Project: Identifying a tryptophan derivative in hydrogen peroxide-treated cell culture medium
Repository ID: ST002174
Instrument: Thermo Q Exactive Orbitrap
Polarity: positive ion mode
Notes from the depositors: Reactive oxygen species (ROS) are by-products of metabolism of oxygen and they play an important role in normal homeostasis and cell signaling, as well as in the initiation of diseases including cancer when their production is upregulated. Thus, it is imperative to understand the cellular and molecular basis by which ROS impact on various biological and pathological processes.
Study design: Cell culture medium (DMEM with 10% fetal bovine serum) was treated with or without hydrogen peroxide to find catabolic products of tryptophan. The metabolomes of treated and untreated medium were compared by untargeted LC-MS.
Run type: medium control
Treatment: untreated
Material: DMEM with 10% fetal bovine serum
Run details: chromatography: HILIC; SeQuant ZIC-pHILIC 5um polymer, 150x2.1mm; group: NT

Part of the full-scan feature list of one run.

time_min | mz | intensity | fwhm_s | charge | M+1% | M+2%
11.63 | 117.032 | 9.5e4 | 7 | - | - | -
11.63 | 116.034 | 9.0e4 | 8 | - | - | -
11.65 | 335.063 | 3.2e5 | 13 | - | - | -
11.65 | 284.032 | 2.4e5 | 21 | - | - | -
11.65 | 92.047 | 1.5e5 | 21 | - | - | -
11.65 | 336.576 | 1.2e5 | 10 | - | - | -
11.65 | 75.021 | 1.1e5 | 10 | - | - | -
11.65 | 339.142 | 9.2e4 | 9 | - | - | -
11.68 | 118.079 | 2.6e5 | 9 | - | - | -
11.68 | 76.028 | 2.1e5 | 13 | - | - | -
11.68 | 378.068 | 2.1e5 | 12 | - | - | -
11.68 | 421.110 | 1.7e5 | 10 | - | - | -
11.68 | 157.079 | 1.6e5 | 13 | - | - | -
11.68 | 518.129 | 1.3e5 | 10 | - | - | -
11.68 | 121.045 | 9.1e4 | 8 | - | - | -
11.68 | 340.089 | 8.5e4 | 8 | - | - | -
11.68 | 74.024 | 7.4e4 | 10 | - | - | -
11.68 | 505.082 | 6.8e4 | 12 | - | - | -
11.68 | 427.150 | 3.5e4 | 9 | - | - | -
11.71 | 76.052 | 2.7e5 | 13 | - | - | -
11.71 | 117.066 | 1.7e5 | 11 | - | - | -
11.71 | 198.052 | 1.6e5 | 11 | - | - | -
11.71 | 294.205 | 8.8e4 | 380 | - | - | -
11.71 | 248.052 | 8.4e4 | 10 | - | - | -
11.71 | 400.050 | 5.1e4 | 10 | - | - | -
11.73 | 195.002 | 2.1e5 | 13 | - | - | -
11.73 | 217.059 | 8.9e4 | 13 | - | - | -
11.73 | 125.082 | 8.4e4 | 19 | - | - | -
11.73 | 250.997 | 5.6e4 | 10 | - | - | -
11.73 | 84.064 | 4.6e4 | 25 | - | - | -
11.73 | 595.722 | 4.5e4 | 6 | - | - | -
11.73 | 147.983 | 4.1e4 | 16 | - | - | -
11.76 | 238.044 | 4.3e5 | 10 | - | - | -
11.76 | 175.107 | 1.0e5 | 11 | - | - | -
11.76 | 180.061 | 9.9e4 | 12 | - | - | -
11.76 | 431.117 | 6.2e4 | 8 | - | - | -
11.76 | 353.426 | 5.6e4 | 17 | - | - | -
11.76 | 165.126 | 5.2e4 | 12 | - | - | -
11.78 | 302.123 | 3.5e5 | 12 | - | - | -
11.78 | 100.051 | 1.9e5 | 13 | - | - | -
11.78 | 309.128 | 1.5e5 | 13 | - | - | -
11.78 | 72.056 | 1.5e5 | 13 | - | - | -
11.78 | 330.145 | 1.3e5 | 9 | - | - | -
11.78 | 164.084 | 1.2e5 | 19 | - | - | -
11.78 | 278.062 | 1.2e5 | 7 | - | - | -
11.78 | 183.383 | 1.1e5 | 9 | - | - | -
11.78 | 212.150 | 1.0e5 | 17 | - | - | -
11.78 | 81.516 | 8.6e4 | 10 | - | - | -
11.78 | 331.110 | 8.2e4 | 10 | - | - | -
11.78 | 102.032 | 8.2e4 | 7 | - | - | -
11.78 | 429.175 | 7.6e4 | 19 | - | - | -
11.78 | 113.108 | 5.9e4 | 21 | - | - | -
11.78 | 174.127 | 5.9e4 | 469 | - | - | -
11.78 | 152.093 | 5.5e4 | 28 | - | - | -
11.78 | 213.094 | 4.7e4 | 18 | - | - | -
11.78 | 226.192 | 4.2e4 | 11 | - | - | -
11.78 | 292.141 | 3.6e4 | 20 | - | - | -
11.80 | 101.035 | 3.7e5 | 13 | - | - | -
11.80 | 124.087 | 8.2e4 | 123 | - | - | -
11.80 | 214.098 | 7.7e4 | 33 | - | - | -
11.80 | 164.090 | 7.1e4 | 25 | - | - | -
11.80 | 111.056 | 6.1e4 | 105 | - | - | -
11.80 | 430.172 | 6.0e4 | 10 | - | - | -
11.80 | 73.040 | 3.8e4 | 14 | - | - | -
11.82 | 157.080 | 4.5e5 | 16 | - | - | -
11.82 | 107.067 | 9.4e4 | 10 | - | - | -
11.82 | 166.026 | 6.8e4 | 10 | - | - | -
11.82 | 428.178 | 6.6e4 | 15 | - | - | -
11.82 | 252.107 | 6.2e4 | 13 | - | - | -
11.82 | 490.110 | 4.5e4 | 14 | - | - | -
11.82 | 89.528 | 3.8e4 | 7 | - | - | -
11.86 | 89.037 | 3.4e5 | 23 | - | - | -
11.86 | 106.030 | 2.7e5 | 11 | - | - | -
11.86 | 128.032 | 7.0e4 | 10 | - | - | -
11.86 | 86.065 | 5.7e4 | 11 | - | - | -
11.88 | 275.052 | 2.0e5 | 11 | - | - | -
11.88 | 246.079 | 1.1e5 | 21 | - | - | -
11.88 | 156.041 | 9.8e4 | 21 | - | - | -
11.88 | 144.065 | 5.0e4 | 25 | - | - | -
11.88 | 125.071 | 4.8e4 | 20 | - | - | -
11.88 | 145.985 | 4.5e4 | 20 | - | - | -
11.88 | 226.049 | 4.3e4 | 14 | - | - | -
11.88 | 713.129 | 4.0e4 | 13 | - | - | -
11.90 | 290.019 | 2.2e5 | 14 | - | - | -
11.90 | 278.112 | 1.4e5 | 24 | - | - | -
11.90 | 84.058 | 1.4e5 | 11 | - | - | -
11.90 | 277.115 | 1.2e5 | 22 | - | - | -
11.90 | 417.090 | 9.7e4 | 14 | - | - | -
11.90 | 259.113 | 6.2e4 | 30 | - | - | -
11.90 | 114.066 | 5.9e4 | 14 | - | - | -
11.90 | 139.050 | 5.4e4 | 37 | - | - | -
11.90 | 455.075 | 5.0e4 | 9 | - | - | -
11.90 | 653.048 | 4.1e4 | 12 | - | - | -
11.92 | 395.108 | 3.8e5 | 12 | 1 | 10 | -
11.92 | 608.088 | 3.1e5 | 16 | - | - | -
11.92 | 234.024 | 3.0e5 | 14 | - | - | -
11.92 | 340.027 | 2.5e5 | 39 | - | - | -
11.92 | 206.078 | 2.5e5 | 10 | - | - | -
11.92 | 132.077 | 2.3e5 | 12 | - | - | -
11.92 | 106.031 | 2.0e5 | 5 | - | - | -
11.92 | 204.086 | 1.9e5 | 16 | - | - | -
11.92 | 205.081 | 1.8e5 | 10 | - | - | -
11.92 | 626.111 | 1.6e5 | 15 | 1 | 16 | -
11.92 | 326.039 | 1.5e5 | 11 | - | - | -
11.92 | 213.039 | 1.4e5 | 12 | - | - | -
11.92 | 216.014 | 1.4e5 | 14 | - | - | -
11.92 | 625.114 | 1.3e5 | 14 | - | - | -
11.92 | 423.078 | 1.3e5 | 8 | - | - | -
11.92 | 150.013 | 1.0e5 | 15 | - | - | -
11.92 | 325.042 | 8.8e4 | 16 | - | - | -
11.92 | 714.127 | 8.4e4 | 8 | - | - | -
11.92 | 631.066 | 7.5e4 | 18 | - | - | -
11.92 | 107.027 | 7.3e4 | 13 | - | - | -
11.92 | 312.001 | 6.1e4 | 12 | - | - | -
11.92 | 107.068 | 6.0e4 | 5 | - | - | -
11.92 | 261.974 | 5.6e4 | 14 | - | - | -
11.92 | 445.059 | 5.5e4 | 11 | - | - | -
11.92 | 99.056 | 4.5e4 | 50 | - | - | -
11.92 | 151.010 | 4.5e4 | 8 | - | - | -
11.92 | 101.108 | 4.4e4 | 23 | - | - | -
11.92 | 91.052 | 4.4e4 | 31 | - | - | -
11.92 | 304.247 | 4.4e4 | 7 | - | - | -
11.92 | 166.980 | 3.5e4 | 41 | - | - | -
11.92 | 363.183 | 3.5e4 | 16 | - | - | -
11.94 | 176.103 | 4.4e5 | 12 | 1 | 7 | -
11.94 | 245.112 | 4.0e5 | 16 | 1 | 9 | 86
11.94 | 609.084 | 3.9e5 | 15 | 1 | 23 | -
11.94 | 159.076 | 1.6e5 | 12 | - | - | -
11.94 | 138.055 | 6.9e4 | 18 | - | - | -
11.94 | 207.076 | 3.4e4 | 10 | - | - | -
11.99 | 184.208 | 2.2e5 | 9 | - | - | -
11.99 | 124.041 | 5.9e4 | 22 | - | - | -
11.99 | 96.045 | 3.4e4 | 12 | - | - | -
12.01 | 183.936 | 2.7e5 | 5 | - | - | -
12.01 | 260.052 | 2.2e5 | 12 | - | - | -
12.01 | 212.151 | 1.1e5 | 12 | - | - | -
12.01 | 230.185 | 1.1e5 | 14 | - | - | -
12.01 | 157.074 | 6.5e4 | 50 | - | - | -
12.01 | 630.069 | 6.2e4 | 16 | - | - | -
12.01 | 318.129 | 5.3e4 | 35 | - | - | -
12.01 | 166.086 | 4.8e4 | 78 | - | - | -
12.01 | 325.055 | 4.4e4 | 14 | - | - | -
12.01 | 172.073 | 4.3e4 | 7 | - | - | -
12.01 | 237.995 | 4.3e4 | 9 | - | - | -
12.01 | 218.153 | 3.9e4 | 24 | - | - | -
12.01 | 113.071 | 3.8e4 | 32 | - | - | -
12.03 | 118.086 | 2.9e5 | 84 | - | - | -
12.03 | 360.149 | 2.0e5 | 16 | 1 | 23 | -
12.03 | 402.134 | 1.3e5 | 18 | 1 | 32 | -
12.03 | 246.155 | 1.2e5 | 12 | - | - | -
12.03 | 616.150 | 8.2e4 | 12 | - | - | -
12.03 | 615.153 | 6.2e4 | 14 | - | - | -
12.03 | 111.075 | 5.6e4 | 50 | - | - | -
12.03 | 324.058 | 4.7e4 | 13 | - | - | -
12.03 | 261.049 | 4.5e4 | 18 | - | - | -
12.03 | 282.034 | 4.1e4 | 12 | - | - | -
12.03 | 331.069 | 4.0e4 | 38 | - | - | -
12.05 | 156.112 | 1.1e5 | 9 | - | - | -
12.05 | 165.126 | 5.6e4 | 24 | - | - | -
12.05 | 291.046 | 5.4e4 | 11 | - | - | -
12.05 | 112.051 | 4.0e4 | 41 | - | - | -
12.07 | 92.037 | 4.0e5 | 209 | - | - | -
12.07 | 164.084 | 1.3e5 | 24 | - | - | -
12.07 | 192.080 | 1.2e5 | 20 | - | - | -
12.07 | 171.005 | 7.3e4 | 15 | - | - | -
12.07 | 247.152 | 6.8e4 | 12 | - | - | -
12.07 | 178.059 | 3.9e4 | 39 | - | - | -
12.07 | 276.118 | 3.5e4 | 18 | - | - | -
12.07 | 251.090 | 3.4e4 | 21 | - | - | -
12.10 | 184.165 | 3.5e4 | 24 | - | - | -
12.12 | 365.104 | 4.4e5 | 30 | 1 | 12 | -
12.12 | 85.042 | 1.8e5 | 22 | - | - | -
12.12 | 164.091 | 5.5e4 | 37 | - | - | -
12.12 | 381.078 | 4.2e4 | 30 | - | - | -
12.12 | 250.093 | 3.4e4 | 17 | - | - | -
12.14 | 95.061 | 1.5e5 | 750 | - | - | -
12.14 | 192.987 | 6.6e4 | 12 | - | - | -
12.14 | 228.036 | 6.3e4 | 38 | - | - | -
12.14 | 214.968 | 4.8e4 | 13 | - | - | -
12.14 | 276.143 | 4.4e4 | 90 | - | - | -
12.14 | 265.079 | 4.2e4 | 40 | - | - | -
12.14 | 191.066 | 4.1e4 | 19 | - | - | -
12.16 | 218.149 | 1.2e5 | 17 | - | - | -
12.16 | 156.042 | 1.1e5 | 26 | - | - | -
12.16 | 219.146 | 4.5e4 | 17 | - | - | -
12.16 | 260.073 | 3.9e4 | 15 | - | - | -
12.16 | 248.982 | 3.4e4 | 12 | - | - | -
12.18 | 212.037 | 7.8e4 | 16 | - | - | -
12.21 | 191.983 | 1.6e5 | 9 | - | - | -
12.21 | 195.989 | 4.6e4 | 25 | - | - | -
12.21 | 238.091 | 3.6e4 | 17 | - | - | -
12.25 | 232.094 | 3.2e5 | 16 | 1 | 9 | -
12.25 | 233.091 | 1.5e5 | 19 | - | - | -
12.25 | 195.036 | 7.8e4 | 18 | - | - | -
12.25 | 124.041 | 6.7e4 | 17 | - | - | -
12.25 | 296.054 | 4.5e4 | 15 | - | - | -
12.27 | 100.022 | 3.5e5 | 18 | - | - | -
12.27 | 231.097 | 2.7e5 | 18 | - | - | -
12.27 | 103.026 | 8.0e4 | 11 | - | - | -
12.27 | 134.081 | 5.4e4 | 11 | - | - | -
12.27 | 294.971 | 4.7e4 | 18 | - | - | -
12.27 | 136.062 | 4.4e4 | 467 | - | - | -
12.29 | 184.119 | 3.5e5 | 7 | 1 | 5 | -
12.29 | 218.021 | 2.3e5 | 13 | - | - | -
12.29 | 235.996 | 1.5e5 | 15 | - | - | -
12.29 | 429.033 | 1.2e5 | 24 | - | - | -
12.29 | 149.031 | 8.3e4 | 12 | - | - | -
12.29 | 430.029 | 7.2e4 | 20 | - | - | -
12.29 | 139.050 | 5.2e4 | 6 | - | - | -
12.29 | 193.032 | 5.1e4 | 22 | - | - | -
12.29 | 236.089 | 4.6e4 | 15 | - | - | -
12.29 | 195.042 | 4.2e4 | 18 | - | - | -
12.29 | 240.003 | 3.8e4 | 18 | - | - | -
12.32 | 184.028 | 4.2e5 | 16 | 1 | 4 | -
12.32 | 191.984 | 1.2e5 | 11 | - | - | -
12.32 | 428.036 | 8.1e4 | 24 | - | - | -
12.32 | 212.151 | 7.9e4 | 15 | - | - | -
12.32 | 102.128 | 6.1e4 | 739 | - | - | -
12.32 | 235.092 | 4.5e4 | 15 | - | - | -
12.32 | 165.127 | 4.3e4 | 29 | - | - | -
12.32 | 248.160 | 3.5e4 | 11 | - | - | -
12.32 | 257.977 | 3.5e4 | 16 | - | - | -
12.32 | 195.990 | 3.4e4 | 11 | - | - | -
12.36 | 139.050 | 4.8e4 | 7 | - | - | -
12.36 | 282.117 | 4.1e4 | 12 | - | - | -
12.36 | 304.099 | 3.7e4 | 14 | - | - | -
12.36 | 231.026 | 3.6e4 | 18 | - | - | -
12.39 | 184.117 | 1.5e5 | 16 | - | - | -
12.43 | 235.080 | 4.8e4 | 43 | - | - | -
12.45 | 190.992 | 1.4e5 | 12 | - | - | -
12.48 | 156.040 | 6.6e4 | 8 | - | - | -
12.50 | 128.954 | 2.1e5 | 21 | - | - | -
12.50 | 164.084 | 9.3e4 | 27 | - | - | -
12.50 | 406.188 | 8.5e4 | 16 | 2 | 36 | -
12.50 | 124.041 | 6.4e4 | 32 | - | - | -
12.50 | 253.007 | 5.5e4 | 22 | - | - | -
12.50 | 137.984 | 5.5e4 | 35 | - | - | -
12.50 | 600.283 | 4.9e4 | 40 | - | - | -
12.50 | 193.094 | 3.4e4 | 29 | - | - | -
12.52 | 262.150 | 1.2e5 | 12 | - | - | -
12.52 | 97.029 | 6.0e4 | 14 | - | - | -
12.55 | 241.030 | 4.3e4 | 17 | - | - | -
12.57 | 338.075 | 3.7e5 | 14 | 1 | 8 | -
12.57 | 88.076 | 2.3e5 | 36 | - | - | -
12.57 | 203.223 | 2.1e5 | 35 | 1 | 9 | -
12.57 | 250.050 | 1.6e5 | 38 | - | - | -
12.57 | 324.058 | 8.4e4 | 11 | - | - | -
12.57 | 325.055 | 8.1e4 | 12 | - | - | -
12.57 | 146.165 | 4.5e4 | 39 | - | - | -
12.57 | 202.068 | 3.4e4 | 25 | - | - | -
12.59 | 122.006 | 4.4e4 | 33 | - | - | -
12.61 | 278.063 | 4.1e4 | 25 | - | - | -
12.64 | 379.037 | 1.4e5 | 12 | - | - | -
12.64 | 293.083 | 7.2e4 | 11 | - | - | -
12.64 | 234.144 | 5.6e4 | 10 | - | - | -
12.64 | 331.147 | 5.2e4 | 10 | - | - | -
12.64 | 261.155 | 4.0e4 | 11 | - | - | -
12.66 | 184.028 | 2.3e5 | 15 | - | - | -
12.66 | 98.985 | 1.1e5 | 41 | - | - | -
12.66 | 184.117 | 1.0e5 | 6 | - | - | -
12.66 | 317.179 | 8.0e4 | 8 | - | - | -
12.66 | 204.134 | 4.5e4 | 10 | - | - | -
12.66 | 691.121 | 3.7e4 | 8 | - | - | -
12.68 | 320.217 | 1.1e5 | 16 | 1 | 15 | -
12.68 | 243.026 | 9.9e4 | 23 | - | - | -
12.68 | 283.018 | 9.7e4 | 17 | - | - | -
12.68 | 291.154 | 8.0e4 | 10 | - | - | -
12.68 | 263.049 | 5.2e4 | 19 | - | - | -
12.68 | 373.028 | 4.6e4 | 11 | - | - | -
12.68 | 414.046 | 4.0e4 | 11 | - | - | -
12.71 | 295.149 | 1.3e5 | 12 | 1 | 10 | -
12.71 | 340.027 | 1.1e5 | 11 | - | - | -
12.71 | 109.029 | 7.6e4 | 13 | - | - | -
12.71 | 310.085 | 4.4e4 | 14 | - | - | -
12.73 | 220.925 | 6.8e4 | 15 | - | - | -
12.73 | 139.050 | 5.8e4 | 23 | - | - | -
12.73 | 217.949 | 3.9e4 | 17 | - | - | -
12.73 | 310.090 | 3.7e4 | 10 | - | - | -
12.80 | 149.057 | 4.3e5 | 23 | - | - | -
12.80 | 148.060 | 3.8e5 | 34 | 1 | 4 | -
12.80 | 336.601 | 4.8e4 | 7 | 2 | 37 | -
12.82 | 232.140 | 4.5e4 | 22 | - | - | -
12.86 | 333.091 | 9.2e4 | 12 | - | - | -
12.86 | 261.036 | 7.3e4 | 27 | - | - | -
12.86 | 332.094 | 7.0e4 | 11 | - | - | -
12.89 | 316.126 | 2.4e5 | 11 | - | - | -
12.89 | 293.099 | 2.0e5 | 11 | 1 | 11 | -
12.89 | 292.102 | 1.6e5 | 11 | 1 | 7 | 13
12.89 | 254.938 | 6.9e4 | 77 | - | - | -
12.89 | 139.050 | 6.0e4 | 38 | - | - | -
12.89 | 191.068 | 5.4e4 | 11 | - | - | -
12.89 | 380.857 | 4.8e4 | 68 | - | - | -
12.91 | 278.909 | 9.1e4 | 38 | - | - | -
12.91 | 212.150 | 8.0e4 | 12 | - | - | -
12.91 | 190.070 | 4.9e4 | 11 | - | - | -
12.93 | 273.036 | 8.1e4 | 17 | - | - | -
12.93 | 336.893 | 5.0e4 | 23 | - | - | -
12.93 | 300.983 | 4.4e4 | 20 | - | - | -
12.93 | 132.077 | 4.1e4 | 70 | - | - | -
12.93 | 456.085 | 3.9e4 | 15 | - | - | -
12.96 | 158.154 | 1.6e5 | 735 | - | - | -
12.96 | 85.042 | 1.1e5 | 20 | - | - | -
12.98 | 256.927 | 1.5e5 | 35 | - | - | -
12.98 | 218.124 | 5.2e4 | 11 | - | - | -
12.98 | 316.893 | 4.9e4 | 41 | - | - | -
12.98 | 171.005 | 3.6e4 | 14 | - | - | -
12.98 | 178.017 | 3.4e4 | 14 | - | - | -
13.00 | 184.028 | 2.0e5 | 14 | - | - | -
13.00 | 297.094 | 1.3e5 | 12 | 1 | 9 | -
13.00 | 205.081 | 1.1e5 | 14 | - | - | -
13.00 | 296.097 | 1.1e5 | 11 | - | - | -
13.00 | 212.040 | 8.4e4 | 16 | - | - | -
13.02 | 268.102 | 6.6e4 | 12 | - | - | -
13.02 | 301.107 | 6.0e4 | 11 | - | - | -
13.05 | 206.078 | 1.1e5 | 14 | - | - | -
13.05 | 212.149 | 9.2e4 | 10 | - | - | -
13.05 | 247.103 | 5.4e4 | 12 | - | - | -
13.07 | 198.027 | 1.3e5 | 10 | - | - | -
13.07 | 310.084 | 5.0e4 | 65 | - | - | -
13.07 | 184.208 | 4.1e4 | 11 | - | - | -
13.07 | 213.094 | 3.8e4 | 14 | - | - | -
13.10 | 585.084 | 4.4e5 | 14 | 1 | 16 | 3
13.10 | 184.118 | 2.2e5 | 23 | 1 | 6 | -
13.10 | 405.008 | 1.6e5 | 16 | - | - | -
13.10 | 86.097 | 1.2e5 | 90 | - | - | -
13.10 | 422.035 | 1.1e5 | 14 | - | - | -
13.10 | 589.043 | 6.2e4 | 15 | - | - | -
13.10 | 398.993 | 3.5e4 | 15 | - | - | -
13.12 | 584.088 | 3.7e5 | 14 | - | - | -
13.12 | 406.005 | 2.1e5 | 14 | 1 | 10 | -
13.12 | 423.032 | 1.2e5 | 15 | 1 | 9 | -
13.12 | 223.074 | 1.2e5 | 14 | - | - | -
13.12 | 212.151 | 1.1e5 | 16 | - | - | -
13.12 | 590.040 | 6.6e4 | 15 | 1 | 17 | -
13.12 | 301.069 | 4.5e4 | 15 | - | - | -
13.12 | 193.987 | 3.9e4 | 78 | - | - | -
13.12 | 301.016 | 3.8e4 | 16 | - | - | -
13.14 | 308.090 | 3.8e5 | 68 | 1 | 9 | -
13.14 | 244.078 | 3.7e5 | 14 | 1 | 7 | -
13.14 | 383.115 | 1.6e5 | 14 | 1 | 11 | -
13.14 | 398.067 | 6.9e4 | 12 | - | - | -
13.14 | 360.081 | 6.2e4 | 12 | - | - | -
13.14 | 244.066 | 6.2e4 | 14 | - | - | -
13.14 | 260.043 | 4.7e4 | 14 | - | - | -
13.14 | 323.010 | 3.5e4 | 19 | - | - | -
13.14 | 219.026 | 3.4e4 | 12 | - | - | -
13.16 | 184.119 | 1.6e5 | 14 | - | - | -
13.16 | 399.064 | 7.8e4 | 12 | - | - | -
13.21 | 212.149 | 8.2e4 | 16 | - | - | -
13.21 | 187.013 | 3.4e4 | 22 | - | - | -
13.23 | 192.063 | 2.7e5 | 13 | 1 | 4 | -
13.23 | 186.016 | 9.6e4 | 22 | - | - | -
13.27 | 74.109 | 5.0e4 | 37 | - | - | -
13.29 | 191.066 | 2.8e5 | 15 | - | - | -
13.29 | 291.129 | 1.8e5 | 12 | - | - | -
13.32 | 176.037 | 1.0e5 | 14 | - | - | -
13.32 | 160.108 | 3.5e4 | 34 | - | - | -
13.34 | 184.028 | 1.2e5 | 15 | - | - | -
13.34 | 74.086 | 3.7e4 | 35 | - | - | -
13.39 | 104.126 | 8.9e4 | 6 | - | - | -
13.39 | 274.013 | 8.2e4 | 25 | - | - | -
13.39 | 240.924 | 5.9e4 | 51 | - | - | -
13.39 | 124.041 | 4.1e4 | 38 | - | - | -
13.41 | 104.088 | 1.2e5 | 8 | - | - | -
13.41 | 346.176 | 3.6e4 | 14 | - | - | -
13.48 | 296.146 | 3.8e4 | 15 | - | - | -
13.50 | 295.149 | 4.7e5 | 14 | 1 | 11 | 5
13.50 | 177.050 | 4.2e5 | 12 | 1 | 4 | 4
13.50 | 104.126 | 3.5e5 | 7 | - | - | -
13.50 | 135.042 | 3.4e5 | 11 | - | - | -
13.50 | 200.029 | 2.9e5 | 12 | 1 | 5 | -
13.50 | 134.045 | 2.7e5 | 12 | - | - | -
13.50 | 283.018 | 1.7e5 | 14 | 1 | 7 | -
13.50 | 278.063 | 1.7e5 | 14 | 1 | 8 | -
13.50 | 261.036 | 1.6e5 | 14 | - | - | -
13.50 | 291.154 | 1.4e5 | 12 | 1 | 11 | -
13.50 | 317.179 | 1.4e5 | 14 | - | - | -
13.50 | 225.015 | 1.2e5 | 14 | - | - | -
13.50 | 432.111 | 6.9e4 | 13 | - | - | -
13.53 | 199.032 | 2.3e5 | 12 | - | - | -
13.53 | 431.101 | 1.6e5 | 12 | - | - | -
13.53 | 243.026 | 1.1e5 | 13 | - | - | -
13.53 | 450.073 | 7.8e4 | 13 | - | - | -
13.53 | 127.039 | 7.4e4 | 14 | - | - | -
13.53 | 429.088 | 6.5e4 | 13 | - | - | -
13.53 | 449.076 | 6.5e4 | 13 | - | - | -
13.53 | 436.118 | 5.7e4 | 12 | - | - | -
13.53 | 430.086 | 5.6e4 | 13 | - | - | -
13.55 | 432.098 | 1.6e5 | 13 | - | - | -
13.55 | 184.117 | 8.0e4 | 19 | - | - | -
13.55 | 160.037 | 3.5e4 | 14 | - | - | -
13.57 | 278.099 | 7.0e4 | 12 | - | - | -
13.57 | 277.102 | 4.6e4 | 11 | - | - | -
13.57 | 422.035 | 3.4e4 | 20 | - | - | -
13.59 | 184.027 | 7.8e4 | 8 | - | - | -
13.59 | 212.037 | 7.3e4 | 8 | - | - | -
13.59 | 429.096 | 5.8e4 | 13 | - | - | -
13.59 | 139.050 | 5.2e4 | 12 | - | - | -
13.59 | 279.096 | 3.5e4 | 11 | - | - | -
13.62 | 442.146 | 3.0e5 | 15 | 1 | 20 | -
